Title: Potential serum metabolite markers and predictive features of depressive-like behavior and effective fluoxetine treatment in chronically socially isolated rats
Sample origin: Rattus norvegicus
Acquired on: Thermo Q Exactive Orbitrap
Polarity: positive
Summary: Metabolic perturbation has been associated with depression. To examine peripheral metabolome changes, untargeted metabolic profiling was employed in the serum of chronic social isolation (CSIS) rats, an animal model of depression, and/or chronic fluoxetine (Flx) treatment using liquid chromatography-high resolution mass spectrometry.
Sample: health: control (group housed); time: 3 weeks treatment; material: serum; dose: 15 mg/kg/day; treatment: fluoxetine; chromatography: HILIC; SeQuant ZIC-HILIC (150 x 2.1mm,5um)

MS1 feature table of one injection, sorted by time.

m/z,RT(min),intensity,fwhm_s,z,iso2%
239.1481,10.48,2.9e4,13,-,-
142.1103,10.48,2.6e4,13,-,-
156.0417,10.54,1.2e6,13,1,29
61.0398,10.54,1.0e6,36,-,-
127.1227,10.54,8.3e5,10,-,-
259.0917,10.54,4.0e5,13,-,-
194.1172,10.54,4.0e5,20,-,-
231.1446,10.54,2.8e5,10,-,-
146.1172,10.54,2.4e5,23,-,-
207.1123,10.54,1.2e5,13,-,-
106.0523,10.54,5.6e4,20,-,-
142.1225,10.54,5.4e4,17,-,-
143.0812,10.59,3.4e5,13,-,-
83.0803,10.59,5.4e4,36,-,-
238.0862,10.59,5.3e4,13,-,-
116.1067,10.59,4.8e4,13,-,-
138.0911,10.59,4.5e4,13,-,-
163.0304,10.59,3.1e4,16,-,-
182.0574,10.65,1.4e6,13,-,-
196.0731,10.65,4.7e5,13,-,-
233.0781,10.65,2.3e5,26,-,-
534.2941,10.65,1.3e5,16,-,-
112.8955,10.70,5.3e5,16,-,-
212.9556,10.70,2.9e5,20,-,-
247.1280,10.70,2.1e5,23,-,-
114.8925,10.70,1.7e5,16,-,-
532.7013,10.70,7.8e4,13,-,-
462.7643,10.76,8.8e5,16,-,-
284.0288,10.76,7.3e5,13,-,-
162.0986,10.76,5.9e5,20,-,-
140.9946,10.76,5.4e5,13,-,-
162.0865,10.76,5.3e5,13,-,-
274.8725,10.76,3.6e5,16,-,-
162.1667,10.76,3.1e5,23,-,-
280.8175,10.76,2.6e5,13,-,-
190.9115,10.76,2.5e5,26,-,-
162.1391,10.76,2.5e5,26,-,-
162.0936,10.76,2.4e5,23,-,-
358.8333,10.76,1.7e5,16,-,-
60.0809,10.76,1.6e5,23,-,-
361.1718,10.76,1.1e5,13,-,-
102.0912,10.81,7.2e5,23,-,-
323.2165,10.81,5.2e5,16,-,-
85.0279,10.81,1.7e5,16,-,-
106.9503,10.81,1.2e5,26,-,-
100.1115,10.81,9.2e4,33,-,-
95.0619,10.81,7.8e4,20,-,-
103.0388,10.87,7.5e5,20,-,-
162.1252,10.87,4.5e5,16,-,-
162.1362,10.87,4.0e5,20,-,-
103.0864,10.87,3.1e5,10,-,-
162.1312,10.87,2.2e5,20,-,-
162.0680,10.87,1.5e5,13,-,-
66.0338,10.87,1.4e5,266,-,-
162.1568,10.87,1.4e5,16,-,-
60.0803,10.87,1.3e5,16,-,-
60.0793,10.87,7.5e4,16,-,-
247.1394,10.92,1.4e6,10,-,-
144.9820,10.92,8.4e5,16,-,-
83.0576,10.92,5.9e5,16,-,-
162.0907,10.92,5.0e5,20,-,-
74.0599,10.92,2.9e5,49,-,-
152.0701,10.92,1.9e5,20,-,-
162.0599,10.92,1.9e5,16,-,-
120.0695,10.92,1.8e5,10,-,-
156.1015,10.92,1.1e5,13,-,-
83.0678,10.92,9.9e4,52,-,-
184.0938,10.97,6.9e5,13,-,-
119.0894,10.97,6.8e5,29,-,-
134.0810,10.97,6.2e5,13,-,-
88.0755,10.97,5.5e5,13,-,-
67.0417,10.97,3.3e5,221,-,-
179.0618,10.97,2.3e5,46,-,-
126.0912,10.97,2.1e5,10,-,-
127.0121,10.97,1.5e5,39,-,-
146.1652,10.97,1.3e5,16,-,-
215.1384,10.97,1.3e5,20,-,-
69.0447,10.97,1.2e5,33,-,-
139.9875,10.97,8.4e4,20,-,-
106.0523,10.97,7.6e4,23,-,-
284.3302,10.97,5.8e4,23,-,-
87.0996,10.97,5.0e4,29,-,-
93.0446,10.97,4.3e4,20,-,-
195.0525,11.03,1.1e6,10,-,-
182.9848,11.03,1.0e6,23,-,-
141.1132,11.03,9.2e5,26,-,-
125.0150,11.03,5.1e5,36,-,-
70.0651,11.03,5.0e5,13,-,-
146.9801,11.03,4.6e5,26,-,-
138.9949,11.03,2.8e5,23,-,-
197.0004,11.03,2.5e5,23,-,-
195.1223,11.03,1.7e5,23,-,-
177.1342,11.03,1.3e5,13,-,-
142.1225,11.03,8.2e4,20,-,-
182.0808,11.03,7.3e4,16,-,-
151.0963,11.03,6.6e4,20,-,-
216.1225,11.03,6.3e4,20,-,-
76.0756,11.03,5.9e4,16,-,-
96.0442,11.03,5.3e4,56,-,-
158.1173,11.08,1.4e6,26,-,-
123.0853,11.08,1.2e6,26,1,-
72.0807,11.08,5.7e5,310,-,-
60.0558,11.08,5.3e5,23,-,-
185.9594,11.08,2.9e5,10,-,-
154.9898,11.08,2.1e5,23,-,-
234.1331,11.08,1.6e5,10,-,-
120.0556,11.08,1.3e5,29,-,-
224.0111,11.08,1.1e5,16,-,-
344.1330,11.08,9.7e4,16,-,-
83.0656,11.08,9.5e4,36,-,-
380.2548,11.08,9.3e4,23,-,-
88.1118,11.08,8.8e4,62,-,-
230.1514,11.08,8.8e4,13,-,-
133.0605,11.08,6.9e4,16,-,-
83.0398,11.08,5.9e4,65,-,-
67.0291,11.08,5.0e4,23,-,-
171.0760,11.14,1.2e6,13,-,-
148.0965,11.14,1.2e6,13,-,-
442.1696,11.14,9.4e5,13,1,-
126.0165,11.14,9.0e5,10,-,-
207.0567,11.14,6.8e5,39,1,30
83.0576,11.14,5.6e5,36,-,-
166.0414,11.14,5.4e5,29,-,-
138.0546,11.14,5.2e5,23,-,-
130.0496,11.14,4.9e5,13,-,-
130.1588,11.14,4.9e5,29,1,-
166.0859,11.14,4.0e5,49,-,-
89.0707,11.14,3.2e5,13,-,-
83.0636,11.14,3.0e5,26,-,-
139.1188,11.14,2.7e5,230,-,-
171.1489,11.14,2.5e5,42,-,-
225.0865,11.14,1.9e5,26,-,-
102.1275,11.14,1.7e5,36,-,-
220.0882,11.14,1.7e5,65,-,-
168.0383,11.14,1.3e5,56,-,-
83.0689,11.14,1.0e5,16,-,-
142.0859,11.14,9.8e4,23,-,-
125.1072,11.14,9.1e4,56,-,-
240.0781,11.14,8.9e4,52,-,-
110.0599,11.14,8.5e4,43,-,-
238.0861,11.14,8.5e4,13,-,-
122.0963,11.14,8.4e4,16,-,-
155.1176,11.14,7.5e4,13,-,-
133.0315,11.14,6.6e4,16,-,-
212.1488,11.14,6.1e4,13,-,-
124.0756,11.14,5.7e4,23,-,-
156.1381,11.14,5.4e4,13,-,-
119.0832,11.14,5.3e4,16,-,-
168.1227,11.14,5.3e4,13,-,-
120.0905,11.14,4.9e4,20,-,-
77.0911,11.14,4.6e4,13,-,-
236.0830,11.14,3.7e4,13,-,-
114.0548,11.19,7.2e5,13,-,-
213.1229,11.19,5.4e5,13,-,-
124.0867,11.19,2.6e5,13,-,-
170.0920,11.19,1.5e5,13,-,-
149.0180,11.19,1.4e5,42,-,-
144.0807,11.19,4.5e4,13,-,-
138.0911,11.19,4.3e4,23,-,-
131.0895,11.19,4.1e4,13,-,-
121.0840,11.19,3.7e4,13,-,-
162.0758,11.25,9.1e5,13,-,-
131.0813,11.25,9.0e5,16,-,-
496.3386,11.25,7.0e5,20,1,-
146.0809,11.25,6.2e5,16,-,-
112.0755,11.25,5.1e5,10,-,-
70.0651,11.25,5.0e5,13,-,-
393.1678,11.25,4.2e5,10,-,-
144.0652,11.25,4.2e5,13,-,-
520.3388,11.25,3.9e5,23,-,-
524.3697,11.25,3.2e5,20,-,-
544.3386,11.25,2.1e5,20,-,-
132.0597,11.25,1.9e5,19,-,-
758.5665,11.25,1.7e5,16,-,-
98.0598,11.30,1.5e5,19,-,-
314.0191,11.35,2.2e5,16,-,-
242.9248,11.35,1.1e5,39,-,-
133.0735,11.41,1.5e6,13,-,-
226.9421,11.41,1.5e6,26,-,-
106.0392,11.41,1.3e6,32,-,-
105.0459,11.41,1.1e6,29,-,-
104.9921,11.41,1.0e6,13,-,-
158.9575,11.41,6.1e5,33,-,-
287.0582,11.41,4.6e5,13,-,-
105.0470,11.41,4.1e5,16,-,-
82.0263,11.41,3.5e5,32,-,-
226.9328,11.41,3.0e5,33,-,-
64.0102,11.41,2.8e5,36,-,-
216.9222,11.41,2.7e5,39,-,-
105.0361,11.41,2.3e5,39,-,-
105.0350,11.41,1.7e5,13,-,-
160.0342,11.41,1.5e5,36,-,-
83.0214,11.41,1.3e5,20,-,-
64.0086,11.41,1.2e5,26,-,-
433.9208,11.41,1.1e5,33,-,-
291.1658,11.41,7.9e4,29,-,-
62.9865,11.46,1.4e6,23,-,-
270.9769,11.46,1.2e6,39,-,-
114.0660,11.46,1.2e6,62,-,-
65.0128,11.46,1.2e6,32,-,-
